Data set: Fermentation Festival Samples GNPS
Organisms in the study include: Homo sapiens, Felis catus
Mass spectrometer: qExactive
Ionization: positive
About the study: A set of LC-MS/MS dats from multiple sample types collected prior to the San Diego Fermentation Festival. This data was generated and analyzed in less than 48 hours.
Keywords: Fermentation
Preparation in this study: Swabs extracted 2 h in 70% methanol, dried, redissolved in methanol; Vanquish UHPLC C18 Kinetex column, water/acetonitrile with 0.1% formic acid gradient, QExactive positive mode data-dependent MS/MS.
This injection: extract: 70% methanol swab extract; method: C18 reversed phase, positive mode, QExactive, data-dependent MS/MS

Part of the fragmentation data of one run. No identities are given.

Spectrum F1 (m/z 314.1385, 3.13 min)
121.065 25
145.028 19
149.060 2
177.054 100
194.081 2
314.137 7

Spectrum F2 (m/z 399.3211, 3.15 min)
105.070 6
137.107 6
138.091 8
145.101 8
155.118 8
201.160 9
215.179 25
223.180 14
224.164 28
229.195 8
241.191 20
257.190 27
328.263 100
345.289 35
346.274 22
363.300 30
364.285 11
381.310 11

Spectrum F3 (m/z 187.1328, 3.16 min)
105.070 5
107.086 9
109.101 25
111.081 4
121.101 3
123.080 8
123.117 100
127.112 3
131.086 4
133.101 33
141.127 21
145.065 5
145.100 4
151.112 12
159.080 4
159.117 3
169.122 10
187.133 24

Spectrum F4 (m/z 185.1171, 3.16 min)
101.060 4
105.070 2
107.086 11
111.117 13
115.112 3
119.086 2
121.101 100
123.081 2
131.085 8
139.112 48
149.096 6
167.107 3
185.116 3

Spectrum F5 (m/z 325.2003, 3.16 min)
107.086 10
109.065 10
109.101 8
111.081 7
119.086 9
123.081 14
125.096 12
133.101 9
135.080 8
137.096 8
149.096 10
179.106 8
261.185 10
267.158 12
271.169 9
289.179 25
307.190 16
325.198 100

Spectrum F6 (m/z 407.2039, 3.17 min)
107.086 1
125.096 1
133.085 2
137.096 1
149.096 2
150.099 1
155.106 1
167.106 1
233.115 2
251.125 22
265.140 2
291.155 2
293.134 3
309.165 1
389.147 1
389.192 10
389.237 1
407.201 100

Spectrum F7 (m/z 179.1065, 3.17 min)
105.034 100
105.070 42
107.086 16
109.065 12
119.049 16
119.086 53
121.101 15
133.101 94
137.060 10
137.096 6
147.044 27
151.075 11
151.112 18
155.976 10
161.059 9
161.096 42
161.132 20
179.107 82

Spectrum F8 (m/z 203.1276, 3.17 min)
105.019 2
105.070 3
107.086 4
109.102 2
111.117 12
119.086 9
121.101 77
129.018 6
131.085 8
133.050 8
139.112 100
147.117 3
149.096 9
157.049 11
174.091 3
185.117 9
203.127 41

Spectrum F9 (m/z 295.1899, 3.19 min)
107.086 8
121.101 12
123.081 9
125.060 27
125.096 9
127.112 23
135.117 6
149.096 6
153.091 6
155.106 11
163.112 17
167.107 9
181.122 17
191.106 25
209.117 100
259.169 7
277.179 9
295.188 21

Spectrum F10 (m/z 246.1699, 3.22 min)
102.055 30
105.071 2
107.086 2
109.101 2
111.081 3
120.066 100
127.112 19
169.124 3
200.108 2
200.128 7
228.159 4
229.142 4

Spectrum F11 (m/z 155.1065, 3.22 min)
101.060 8
107.086 4
109.065 3
109.101 100
111.081 3
113.060 16
113.964 27
119.086 30
127.112 24
131.974 5
137.096 33
137.132 3
155.107 26

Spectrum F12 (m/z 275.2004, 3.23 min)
105.070 21
107.086 14
109.102 20
119.085 32
121.101 7
131.086 18
133.101 39
145.101 17
147.117 29
149.096 8
159.117 22
161.096 19
171.117 14
187.112 12
189.127 32
229.158 7
257.189 20
275.200 100

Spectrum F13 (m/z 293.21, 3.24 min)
105.070 38
107.086 62
109.101 45
119.086 51
121.101 45
123.080 53
125.096 43
133.101 51
137.096 49
145.101 38
147.116 38
149.096 45
151.112 55
163.111 45
177.127 41
247.085 34
275.200 100
293.210 88

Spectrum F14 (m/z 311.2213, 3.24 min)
105.070 53
107.086 94
109.101 50
121.101 35
123.080 63
125.096 100
127.112 99
133.101 51
137.096 35
149.096 41
151.112 37
155.106 62
165.127 57
175.148 60
189.127 65
193.159 69
275.200 99
293.211 43

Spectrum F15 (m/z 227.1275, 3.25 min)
107.049 6
107.086 23
109.101 18
119.086 10
121.101 20
123.080 14
125.096 11
133.101 9
135.117 62
145.101 29
151.112 11
163.111 100
173.132 6
181.122 22
191.142 8
209.116 7
209.153 13
227.127 73

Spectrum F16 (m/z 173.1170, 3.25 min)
101.060 8
109.065 2
109.101 75
111.081 3
113.060 13
115.054 2
117.070 5
119.086 37
122.019 10
127.112 11
131.085 10
132.004 6
137.096 58
145.064 7
145.101 7
150.014 21
155.071 2
155.106 100

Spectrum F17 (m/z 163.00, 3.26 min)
105.034 13
116.966 26
139.982 100
145.065 2

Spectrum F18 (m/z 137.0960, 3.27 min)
105.045 1
107.086 3
109.065 11
109.101 42
117.070 3
119.086 32
122.036 3
137.096 100

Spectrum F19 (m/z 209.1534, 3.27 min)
105.070 15
107.049 19
107.086 61
109.065 10
109.101 10
117.070 20
119.086 25
121.065 22
121.101 31
123.080 11
125.060 11
133.101 15
135.080 9
135.117 100
145.101 71
149.060 14
151.112 11
163.112 90

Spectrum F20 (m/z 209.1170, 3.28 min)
105.070 13
107.049 19
107.086 57
109.065 11
117.070 18
119.086 25
121.065 17
121.101 28
123.080 8
125.060 9
133.101 12
135.081 8
135.117 100
145.101 70
149.060 10
151.112 8
163.111 91
191.142 8

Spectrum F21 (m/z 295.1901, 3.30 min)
107.086 5
119.086 5
121.065 4
121.101 10
123.080 5
125.060 22
127.112 22
135.117 6
149.096 4
155.106 9
163.111 16
173.096 5
179.107 4
181.122 15
191.106 21
209.117 100
277.179 7
295.188 8

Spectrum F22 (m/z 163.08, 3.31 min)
105.034 100
116.966 8
139.982 51

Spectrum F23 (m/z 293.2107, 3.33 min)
105.070 59
107.086 100
119.086 42
121.101 39
123.081 75
125.096 72
127.112 94
133.101 44
137.096 40
147.117 42
149.096 51
151.111 54
155.107 41
175.148 57
189.127 70
193.158 44
275.200 76
293.210 60

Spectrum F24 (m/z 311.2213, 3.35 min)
105.070 42
107.086 83
109.101 37
123.080 45
125.096 100
127.112 72
133.101 29
135.117 26
147.117 32
151.112 28
155.106 54
165.127 31
175.148 64
189.127 55
193.159 87
211.169 37
275.200 48
293.210 31

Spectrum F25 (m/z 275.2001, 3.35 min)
105.070 24
107.086 16
109.101 14
119.086 30
121.101 19
125.096 15
131.085 17
133.101 35
145.101 19
147.117 38
149.096 14
159.117 22
173.132 13
177.127 21
189.127 90
239.179 13
257.190 25
275.200 100

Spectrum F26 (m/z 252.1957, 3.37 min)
107.086 67
109.101 28
119.086 24
121.101 29
133.101 38
135.117 41
153.091 49
165.091 24
166.123 24
167.106 100
177.164 55
178.123 34
179.107 69
189.163 44
206.190 80
234.185 61
235.169 48
252.196 28

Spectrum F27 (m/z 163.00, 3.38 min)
105.034 100
139.982 10

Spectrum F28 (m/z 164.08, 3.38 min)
105.034 43
106.037 100
116.966 3
117.966 3
139.982 4
140.982 14
164.079 55

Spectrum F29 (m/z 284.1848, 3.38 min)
105.034 9
107.049 100
107.086 3
108.053 45
133.028 3
133.065 3
134.067 3
147.081 2
148.084 3
149.060 4
163.075 27
174.954 2
180.102 10
189.127 3
190.130 12
192.964 2
238.090 7
248.172 4

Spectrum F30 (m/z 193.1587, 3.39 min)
105.070 18
107.086 27
109.065 5
109.102 6
119.086 24
121.101 5
123.117 5
133.065 9
133.101 55
135.117 100
137.096 7
147.117 19
161.060 15
169.973 7
175.112 10
175.148 56
184.093 7
193.158 36

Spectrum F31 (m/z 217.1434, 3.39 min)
107.086 24
109.101 14
111.044 23
111.081 9
111.117 6
121.101 11
125.096 9
129.070 11
133.101 5
135.117 100
145.101 10
153.127 65
155.070 40
159.117 6
173.081 43
193.947 13
199.149 12
217.140 36

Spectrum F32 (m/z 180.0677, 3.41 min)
105.034 100
106.037 3
115.007 6
131.002 2
133.017 19
151.028 11
173.048 3
174.985 3
175.028 3

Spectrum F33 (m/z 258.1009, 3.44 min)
104.107 2
105.034 100
106.037 4
133.017 6
151.028 2
160.991 4
163.075 8
179.001 17
191.059 27
197.012 82
198.015 2
209.069 8
215.023 32
237.043 4
249.101 6
255.054 2
258.103 7

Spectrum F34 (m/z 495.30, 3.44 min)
102.068 19
117.091 4
119.085 4
123.081 3
124.081 7
131.061 3
133.086 100
137.062 14
144.077 5
166.090 5
175.983 3
177.112 51
221.137 7
302.236 3
393.205 5
477.249 5
495.301 81

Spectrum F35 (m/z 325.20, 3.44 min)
107.086 20
109.065 18
109.102 16
111.081 16
119.085 16
121.065 20
121.102 16
123.081 26
135.081 17
137.096 16
149.096 19
151.075 15
163.111 18
261.184 17
271.169 16
289.180 52
307.189 31
325.197 100

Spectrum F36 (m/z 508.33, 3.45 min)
102.068 29
117.091 2
124.081 22
125.096 3
131.070 4
131.086 3
132.066 4
133.086 100
134.089 3
146.095 4
155.099 4
165.091 2
175.095 2
177.112 21
283.174 4
346.258 3
447.350 3
490.241 3

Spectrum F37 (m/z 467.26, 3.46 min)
107.085 2
121.065 14
123.042 3
125.096 3
151.075 3
180.101 8
181.105 7
207.098 2
251.125 31
265.141 7
281.192 3
293.135 6
349.197 3
351.177 3
367.209 5
409.218 3
449.251 12
467.260 100

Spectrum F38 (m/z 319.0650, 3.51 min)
105.034 16
202.981 4
220.992 24
243.013 17
261.023 100
275.039 22
301.054 14
319.065 11

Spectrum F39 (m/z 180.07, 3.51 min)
105.034 100
106.037 5
112.991 5
115.007 6
131.001 4
133.017 15
149.012 2
151.028 5
173.048 11

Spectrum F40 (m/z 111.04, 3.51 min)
111.044 44
111.081 100

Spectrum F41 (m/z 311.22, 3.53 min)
105.070 29
107.086 52
109.101 56
119.086 42
121.101 43
123.080 31
125.096 54
131.085 26
133.101 49
135.117 25
137.096 24
145.101 30
147.117 38
149.096 39
163.111 30
257.190 26
275.200 100
293.210 49

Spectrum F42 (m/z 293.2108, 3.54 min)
105.070 31
107.086 43
109.101 24
119.086 33
121.101 30
123.081 21
125.096 21
133.101 40
145.101 26
147.117 31
149.096 31
151.112 28
159.117 22
163.111 29
247.145 29
257.190 24
275.200 100
293.209 23

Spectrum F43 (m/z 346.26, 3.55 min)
105.070 27
107.086 72
109.101 51
119.086 39
121.101 35
123.081 28
125.096 31
133.101 49
135.117 34
149.096 70
149.132 57
155.106 53
159.117 39
173.118 57
177.127 30
195.138 62
260.027 48
275.200 100

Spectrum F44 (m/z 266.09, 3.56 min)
105.034 100
106.037 3
130.979 17
146.974 3
148.989 7
150.984 15
163.075 33
182.974 9
191.015 4
194.975 3
200.984 4
205.015 4
207.031 4
209.026 8
212.984 11
235.005 24
253.015 57

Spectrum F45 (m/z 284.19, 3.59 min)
105.034 41
106.037 7
163.075 100
179.002 5
182.096 7
192.095 6
197.012 11
256.134 8

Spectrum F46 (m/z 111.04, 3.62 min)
102.591 100

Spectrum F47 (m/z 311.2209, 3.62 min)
105.070 25
107.086 53
109.101 31
119.086 27
121.101 35
125.096 67
131.086 21
133.101 36
135.117 23
147.117 28
149.096 26
151.111 20
159.117 24
163.112 28
189.112 23
257.190 25
275.200 100
293.210 44

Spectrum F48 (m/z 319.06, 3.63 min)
105.034 16
116.966 3
202.981 3
220.992 28
243.013 17
261.023 100
275.039 53
301.055 27

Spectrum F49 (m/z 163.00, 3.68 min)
105.034 100
139.982 13

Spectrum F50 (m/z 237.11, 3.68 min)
105.034 100
115.076 23
163.075 60

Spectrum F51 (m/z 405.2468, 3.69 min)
107.086 18
109.102 3
125.096 100
135.080 8
143.107 14
153.091 12
171.101 23
189.112 93
199.133 8
217.143 44
227.127 40
245.138 46
295.190 4
369.229 12
387.238 27

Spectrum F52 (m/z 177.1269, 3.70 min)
105.070 6
107.086 8
117.034 1
117.070 11
119.086 4
121.065 2
121.101 7
131.086 14
133.101 21
135.080 4
135.117 7
145.028 7
149.023 15
149.096 3
149.132 18
159.081 4
159.117 38
177.127 100

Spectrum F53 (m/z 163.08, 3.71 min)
105.034 100
116.966 6
139.982 57

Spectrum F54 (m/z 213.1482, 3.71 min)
105.070 12
107.086 68
109.101 10
111.081 22
117.070 22
121.065 7
121.101 38
123.117 15
131.085 24
133.101 47
135.081 8
135.117 53
149.132 100
151.112 6
159.117 49
177.127 20
195.138 22
213.146 6

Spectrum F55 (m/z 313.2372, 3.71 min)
105.070 25
107.086 59
109.101 71
111.081 32
119.086 36
121.101 52
123.117 37
125.096 56
133.101 43
135.117 56
137.096 28
139.112 48
147.117 49
149.132 50
151.112 31
165.127 35
259.205 27
277.216 100

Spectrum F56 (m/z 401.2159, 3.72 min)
107.086 17
111.081 54
121.065 3
125.096 100
129.091 12
135.080 8
139.075 10
143.107 5
153.091 9
157.086 38
171.102 13
175.096 56
189.112 55
213.112 22
227.127 29
245.138 3
383.205 4
401.215 51

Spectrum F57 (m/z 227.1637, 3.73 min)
107.086 61
109.101 86
111.080 24
121.101 29
123.081 21
125.060 31
125.096 100
133.101 18
149.132 51
151.111 33
153.055 26
163.111 18
167.143 81
181.178 19
189.112 43
191.107 25
191.143 18
209.153 39

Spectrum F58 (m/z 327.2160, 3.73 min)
105.034 23
107.086 29
109.101 22
111.081 22
119.085 21
121.101 21
123.080 31
125.096 42
133.101 21
137.096 21
149.060 100
151.111 18
163.075 31
179.106 19
193.122 19
245.189 21
273.185 34
291.195 67

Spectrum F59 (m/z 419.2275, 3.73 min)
107.086 9
109.102 3
111.081 28
125.096 60
129.091 7
135.081 5
139.076 7
153.091 9
157.086 30
171.101 19
175.096 57
189.112 75
213.112 83
227.127 100
231.122 48
245.138 45
383.206 18
401.219 21

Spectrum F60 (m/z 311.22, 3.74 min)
105.070 26
107.086 54
109.102 38
111.081 37
119.086 28
121.101 44
123.081 33
125.096 69
133.101 42
147.117 32
149.096 37
151.112 27
163.111 40
165.127 26
167.106 25
257.189 29
275.200 100
293.210 60

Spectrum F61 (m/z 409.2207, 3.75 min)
107.086 9
109.065 10
109.101 13
123.081 11
125.096 14
127.112 9
133.101 9
135.080 5
149.096 6
151.112 5
153.091 5
163.111 6
165.091 5
205.123 5
223.132 6
235.130 10
391.207 8
409.217 100

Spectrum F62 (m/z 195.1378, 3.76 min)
105.070 16
107.086 53
109.101 7
111.081 16
117.070 31
119.085 7
121.065 14
121.101 30
123.117 9
131.086 31
133.101 94
135.080 9
135.117 100
149.132 83
151.112 13
159.117 62
177.127 50
195.138 95

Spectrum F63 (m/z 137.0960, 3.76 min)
107.086 7
109.065 12
109.101 70
119.086 17
122.037 1
137.096 100

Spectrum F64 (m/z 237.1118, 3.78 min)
105.034 66
107.086 3
109.065 3
109.102 4
115.076 100
121.102 4
123.081 4
125.023 5
133.101 3
135.081 3
135.117 3
163.075 42
177.164 3
185.101 5
191.143 4
219.138 4
219.175 3
237.112 3

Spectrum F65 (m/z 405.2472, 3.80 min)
107.086 18
109.102 3
125.096 100
135.080 7
143.106 14
153.091 10
171.101 24
189.112 91
199.133 6
217.143 38
227.127 42
245.138 42
277.179 3
295.189 3
369.227 17
387.237 32

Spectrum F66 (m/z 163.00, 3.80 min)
105.034 54
107.086 3
116.966 30
139.982 100

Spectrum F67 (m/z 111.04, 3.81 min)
109.460 100

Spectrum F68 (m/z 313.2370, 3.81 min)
107.086 58
109.101 100
119.086 37
121.101 54
123.081 30
123.117 30
125.096 46
133.101 36
135.117 54
137.096 35
139.112 55
147.117 45
149.133 47
151.112 32
155.106 30
165.127 30
249.221 31
277.216 92

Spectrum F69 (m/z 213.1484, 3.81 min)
105.070 5
107.086 73
109.101 11
111.081 23
117.070 22
119.086 7
121.065 8
121.101 45
123.117 18
131.086 27
133.101 46
135.080 8
135.117 49
149.096 4
149.132 100
159.117 45
177.127 19
195.138 23

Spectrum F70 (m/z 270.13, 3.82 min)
136.112 2
176.143 47
184.052 11
194.073 6
212.083 58
252.115 100

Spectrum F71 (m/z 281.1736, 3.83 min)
107.086 17
109.065 17
109.101 19
111.081 25
119.086 16
121.101 15
133.101 17
137.096 17
139.039 20
147.080 16
189.091 29
195.101 28
207.101 41
217.159 23
235.169 21
245.153 39
263.164 48
281.174 100

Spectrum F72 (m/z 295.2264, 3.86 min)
105.070 28
107.086 59
109.101 59
111.081 33
119.086 40
121.101 62
123.080 27
125.096 65
133.101 58
135.117 46
147.117 42
149.132 27
151.112 51
161.132 31
163.111 37
209.117 46
277.216 100
295.225 29

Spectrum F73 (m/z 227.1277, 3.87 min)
107.086 15
109.101 17
111.081 6
123.080 7
125.060 11
125.096 48
133.101 6
135.081 8
151.112 23
153.054 10
153.091 6
163.111 6
171.101 11
173.133 6
189.112 29
209.116 6
209.154 12
227.127 100

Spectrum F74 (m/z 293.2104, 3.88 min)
105.070 20
107.086 31
109.101 27
123.080 26
125.096 20
131.086 22
133.101 21
137.096 20
145.101 20
147.117 19
149.096 33
151.112 35
159.117 18
163.112 34
177.127 20
223.133 19
275.200 63
293.211 100
